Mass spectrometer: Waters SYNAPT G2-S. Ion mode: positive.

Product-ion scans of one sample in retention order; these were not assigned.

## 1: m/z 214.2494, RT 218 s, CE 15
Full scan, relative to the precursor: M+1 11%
Tall: 214.2498. Short: 95.9536	121.0950	133.0648	136.1018	146.0713	164.8046	186.0253	196.9658	199.1822.

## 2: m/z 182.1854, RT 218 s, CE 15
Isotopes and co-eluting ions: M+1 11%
Tall: 182.1852. Medium: 95.0514	100.1055	140.0443	154.0625.

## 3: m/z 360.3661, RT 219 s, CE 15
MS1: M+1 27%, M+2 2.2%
Tall: 268.2987	360.3665. Medium: 91.0470	269.3029. Short: 91.0502	101.0533	145.0994	162.0952	243.1586	270.3083	318.9253	319.1334	354.2790.

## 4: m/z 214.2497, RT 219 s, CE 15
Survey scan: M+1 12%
Tall: 214.2493. Short: 82.8856	82.9210	99.0392	143.0676.

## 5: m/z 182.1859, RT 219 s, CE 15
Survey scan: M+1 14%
Tall: 96.0566	100.1063	182.1893. Medium: 95.0551	112.8921	127.0448	137.1035.

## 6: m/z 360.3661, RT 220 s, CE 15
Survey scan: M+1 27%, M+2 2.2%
Tall: 360.3663. Medium: 268.2977	269.3053. Short: 58.0576	91.0475	92.0521	189.1253	241.1740	269.2967	288.1375	315.3110	326.9902	344.2488	344.2558.

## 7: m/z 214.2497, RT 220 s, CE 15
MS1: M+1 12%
Tall: 214.2505. Short: 112.9958	120.0545	128.0811	155.1271	161.1314	170.0509	190.1248.

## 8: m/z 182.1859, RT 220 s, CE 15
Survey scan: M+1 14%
Tall: 182.1842. Medium: 83.0730	95.0516	128.0997. Short: 83.9312	129.0668	130.0978	135.0844.

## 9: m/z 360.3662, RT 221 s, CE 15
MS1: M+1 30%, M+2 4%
Tall: 268.2986	360.3668. Medium: 91.0471	269.3036. Short: 65.0321	66.0337	71.9888	164.8210	192.1515	224.1614	269.2975	303.1552	307.3301	340.1802.

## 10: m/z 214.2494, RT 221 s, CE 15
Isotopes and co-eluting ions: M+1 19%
Tall: 214.2502. Short: 91.0481	100.0661	159.0635	189.1231	197.1036.

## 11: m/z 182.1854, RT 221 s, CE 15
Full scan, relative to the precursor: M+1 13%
Tall: 182.1856. Medium: 101.1078	128.9017	137.0976	152.0983	165.0961. Short: 94.0564	100.1083	122.0809.

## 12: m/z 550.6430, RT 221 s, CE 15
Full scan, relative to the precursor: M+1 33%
Tall: 550.6426. Short: 211.1054	214.0510	289.0890	298.3464	360.8396	372.3379	388.2049	426.3483	455.8582	458.4405	509.3632	515.2241	521.2410.

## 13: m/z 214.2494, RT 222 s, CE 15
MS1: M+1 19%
Tall: 214.2490. Short: 71.0781	107.0671	127.0483	163.0901	181.0403	185.0898.

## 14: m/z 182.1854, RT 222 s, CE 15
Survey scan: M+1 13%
Tall: 182.1854. Medium: 83.0781	168.2201. Short: 68.0415.

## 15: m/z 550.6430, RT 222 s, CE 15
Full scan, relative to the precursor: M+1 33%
Tall: 550.6432. Short: 83.0790	119.0782	200.0990	221.2271	298.3431	298.3505	298.3610	299.3555	417.1842	443.2878	448.0923	479.3794	487.0061.

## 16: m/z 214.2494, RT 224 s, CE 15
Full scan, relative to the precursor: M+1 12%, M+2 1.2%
Tall: 214.2501. Short: 53.0707	86.0914	96.9872	117.0476	120.0543	122.0927	128.0538	130.0337	133.0669	157.0798	163.1183	197.8314.

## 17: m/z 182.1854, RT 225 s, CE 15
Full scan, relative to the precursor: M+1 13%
Tall: 125.8906. Medium: 182.1831. Short: 69.0372	83.0762	84.0824	121.0703	125.9361	137.1033	138.0258	138.1053	152.0982.

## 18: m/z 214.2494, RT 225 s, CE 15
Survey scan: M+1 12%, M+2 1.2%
Tall: 214.2511. Medium: 196.1123. Short: 119.0537	142.0586	166.9912	172.1120.

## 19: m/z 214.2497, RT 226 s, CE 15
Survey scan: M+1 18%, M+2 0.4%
Tall: 214.2485. Short: 57.0626	117.0500	129.0606	135.0495	147.8146	179.0669	186.0888	195.0620.

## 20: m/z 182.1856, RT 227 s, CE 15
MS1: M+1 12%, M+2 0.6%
Tall: 71.9323	96.0590	137.0994	182.1868. Medium: 70.9954	83.0524	95.0521	100.1058	110.1075	110.1445	156.0787	159.8450.

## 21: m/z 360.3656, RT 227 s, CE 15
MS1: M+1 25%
Tall: 268.2981	360.3664. Medium: 91.0468. Short: 91.0500	92.0528	105.0643	154.0591	164.1106	185.0943	269.3010	270.3024	357.1001	358.8181.

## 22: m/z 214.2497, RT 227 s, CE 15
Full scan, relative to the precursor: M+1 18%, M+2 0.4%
Tall: 214.2497. Short: 109.0457	129.0660	130.0561	130.0609	156.0732	158.0911	161.0882	170.0679	174.8342.

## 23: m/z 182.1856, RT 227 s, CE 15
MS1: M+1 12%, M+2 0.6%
Tall: 182.1870. Medium: 79.0462	83.0781	86.0886	100.1050	123.0802	137.1009	148.1553	168.0585.

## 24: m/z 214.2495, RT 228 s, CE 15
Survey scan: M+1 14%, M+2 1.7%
Tall: 214.2481. Short: 86.0516	93.0630	105.0626	117.0497	149.1170	156.0711	172.0891	182.1982	185.0317	197.0539.

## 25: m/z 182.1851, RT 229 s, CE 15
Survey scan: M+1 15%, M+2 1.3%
Tall: 182.1854. Medium: 83.0801	95.0544	100.1044	137.0971	167.1528. Short: 96.0599	96.9549	98.9530	98.9567	123.0632	138.1213.

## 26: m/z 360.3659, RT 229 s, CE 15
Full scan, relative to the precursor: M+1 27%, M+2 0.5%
Tall: 268.2991	360.3665. Medium: 91.0471	269.3009. Short: 58.0560	94.0595	196.8611	197.1660	205.1064	251.0296	315.2433	328.9703	346.2056.

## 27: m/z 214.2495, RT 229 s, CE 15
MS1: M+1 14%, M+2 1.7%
Tall: 214.2474. Short: 110.8545	146.0779	174.1203	175.9500	176.1036.

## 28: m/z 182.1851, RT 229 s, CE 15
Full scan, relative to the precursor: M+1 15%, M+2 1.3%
Tall: 83.0792	139.0468	165.0965	182.1861. Medium: 128.9576	133.0718	137.1032	152.0473	166.1334.

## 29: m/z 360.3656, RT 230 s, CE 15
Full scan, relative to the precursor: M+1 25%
Tall: 268.2985	360.3660. Medium: 91.0466. Short: 105.0256	156.8955	159.0639	269.2973	269.3062	278.8570	293.8693	316.2742	327.9693	328.9664	342.2840.

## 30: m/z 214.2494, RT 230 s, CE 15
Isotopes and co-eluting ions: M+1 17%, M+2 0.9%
Tall: 214.2494. Short: 140.0434	174.0388	186.0873	198.1911	199.0632.
